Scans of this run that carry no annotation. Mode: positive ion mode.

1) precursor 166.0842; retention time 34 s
mz 77.037 intensity 52
mz 79.052 intensity 46
mz 84.957 intensity 11
mz 91.052 intensity 73
mz 93.068 intensity 82
mz 94.069 intensity 11
mz 95.046 intensity 19
mz 103.052 intensity 754
mz 104.055 intensity 59
mz 105.043 intensity 35
mz 107.047 intensity 27
mz 118.063 intensity 17
mz 119.071 intensity 21
mz 120.079 intensity 1000
mz 121.082 intensity 101

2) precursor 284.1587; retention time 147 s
mz 95.059 intensity 41
mz 114.064 intensity 1000
mz 115.073 intensity 44
mz 135.096 intensity 46
mz 138.077 intensity 36
mz 148.096 intensity 30
mz 155.081 intensity 36
mz 177.138 intensity 135
mz 178.142 intensity 30
mz 192.135 intensity 29
mz 219.145 intensity 173
mz 220.148 intensity 32
mz 221.164 intensity 59
mz 237.159 intensity 93
mz 249.158 intensity 274
mz 250.162 intensity 34
mz 267.166 intensity 84
mz 284.160 intensity 62

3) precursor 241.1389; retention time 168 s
mz 91.052 intensity 46
mz 111.029 intensity 154
mz 125.069 intensity 31
mz 126.053 intensity 1000
mz 127.056 intensity 36
mz 135.091 intensity 35
mz 137.100 intensity 35
mz 205.020 intensity 38
mz 221.163 intensity 59
mz 241.139 intensity 101

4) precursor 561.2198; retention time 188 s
mz 189.099 intensity 32
mz 195.031 intensity 55
mz 213.041 intensity 626
mz 214.043 intensity 100
mz 231.052 intensity 867
mz 232.055 intensity 40
mz 249.065 intensity 580
mz 250.071 intensity 61
mz 260.096 intensity 37
mz 337.103 intensity 536
mz 385.149 intensity 29
mz 387.080 intensity 30
mz 387.131 intensity 1000
mz 388.137 intensity 178
mz 389.138 intensity 74
mz 403.101 intensity 44
mz 406.155 intensity 29
mz 559.184 intensity 34

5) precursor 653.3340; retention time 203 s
mz 109.073 intensity 20
mz 151.037 intensity 35
mz 153.054 intensity 17
mz 181.048 intensity 21
mz 278.107 intensity 29
mz 295.085 intensity 20
mz 325.096 intensity 14
mz 337.103 intensity 140
mz 338.108 intensity 37
mz 341.189 intensity 16
mz 369.219 intensity 19
mz 399.145 intensity 15
mz 651.165 intensity 15
mz 651.266 intensity 15
mz 653.335 intensity 1000

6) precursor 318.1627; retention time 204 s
mz 95.084 intensity 758
mz 107.048 intensity 439
mz 141.958 intensity 485
mz 149.058 intensity 849
mz 150.060 intensity 550
mz 181.047 intensity 1000
mz 205.097 intensity 682
mz 237.023 intensity 394
mz 270.205 intensity 838
mz 271.140 intensity 455
mz 316.231 intensity 586

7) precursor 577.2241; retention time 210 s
mz 129.054 intensity 50
mz 145.099 intensity 39
mz 147.037 intensity 37
mz 151.038 intensity 88
mz 163.109 intensity 93
mz 167.068 intensity 48
mz 173.094 intensity 78
mz 191.103 intensity 122
mz 205.121 intensity 37
mz 209.114 intensity 49
mz 233.116 intensity 100
mz 265.135 intensity 43
mz 266.132 intensity 37
mz 267.155 intensity 1000
mz 268.154 intensity 77
mz 337.102 intensity 145
mz 338.107 intensity 66
mz 365.135 intensity 78
mz 401.163 intensity 52
mz 575.204 intensity 157
mz 575.278 intensity 50
mz 577.225 intensity 915

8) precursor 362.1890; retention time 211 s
mz 105.066 intensity 63
mz 137.055 intensity 136
mz 166.079 intensity 65
mz 178.084 intensity 70
mz 180.100 intensity 122
mz 203.080 intensity 67
mz 204.110 intensity 68
mz 207.055 intensity 63
mz 211.061 intensity 89
mz 242.134 intensity 116
mz 271.085 intensity 87
mz 305.184 intensity 63
mz 359.177 intensity 62
mz 360.189 intensity 125
mz 362.189 intensity 1000

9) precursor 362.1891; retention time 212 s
mz 93.062 intensity 264
mz 167.106 intensity 288
mz 178.084 intensity 332
mz 180.100 intensity 268
mz 342.168 intensity 468
mz 343.166 intensity 322
mz 360.176 intensity 763
mz 362.190 intensity 1000

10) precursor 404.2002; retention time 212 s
mz 99.987 intensity 104
mz 130.064 intensity 227
mz 134.098 intensity 112
mz 162.088 intensity 88
mz 167.069 intensity 134
mz 232.030 intensity 93
mz 233.073 intensity 144
mz 248.099 intensity 231
mz 389.207 intensity 102
mz 404.200 intensity 1000

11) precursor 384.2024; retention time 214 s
mz 121.100 intensity 37
mz 149.100 intensity 31
mz 183.061 intensity 31
mz 191.120 intensity 33
mz 195.097 intensity 135
mz 196.100 intensity 31
mz 199.093 intensity 62
mz 207.094 intensity 32
mz 211.091 intensity 67
mz 227.054 intensity 58
mz 237.153 intensity 32
mz 241.134 intensity 36
mz 245.067 intensity 43
mz 263.087 intensity 33
mz 347.228 intensity 37
mz 365.192 intensity 93
mz 366.225 intensity 39
mz 381.193 intensity 40
mz 381.235 intensity 46
mz 381.697 intensity 46
mz 382.194 intensity 50
mz 384.201 intensity 1000

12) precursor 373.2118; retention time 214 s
mz 97.098 intensity 168
mz 107.083 intensity 153
mz 109.099 intensity 559
mz 119.083 intensity 161
mz 125.094 intensity 475
mz 133.097 intensity 222
mz 135.114 intensity 900
mz 136.117 intensity 164
mz 137.094 intensity 213
mz 151.110 intensity 117
mz 151.145 intensity 226
mz 171.099 intensity 1000
mz 175.145 intensity 424
mz 189.110 intensity 342
mz 193.156 intensity 607
mz 194.159 intensity 115
mz 209.045 intensity 286
mz 211.167 intensity 354
mz 217.091 intensity 106
mz 227.056 intensity 702
mz 245.066 intensity 604
mz 263.076 intensity 325

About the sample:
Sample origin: Homo sapiens
Mass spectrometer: maXis
Material: rectal swab
Method: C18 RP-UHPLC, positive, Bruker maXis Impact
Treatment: after probiotic supplement
Clinical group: pregnant
Title: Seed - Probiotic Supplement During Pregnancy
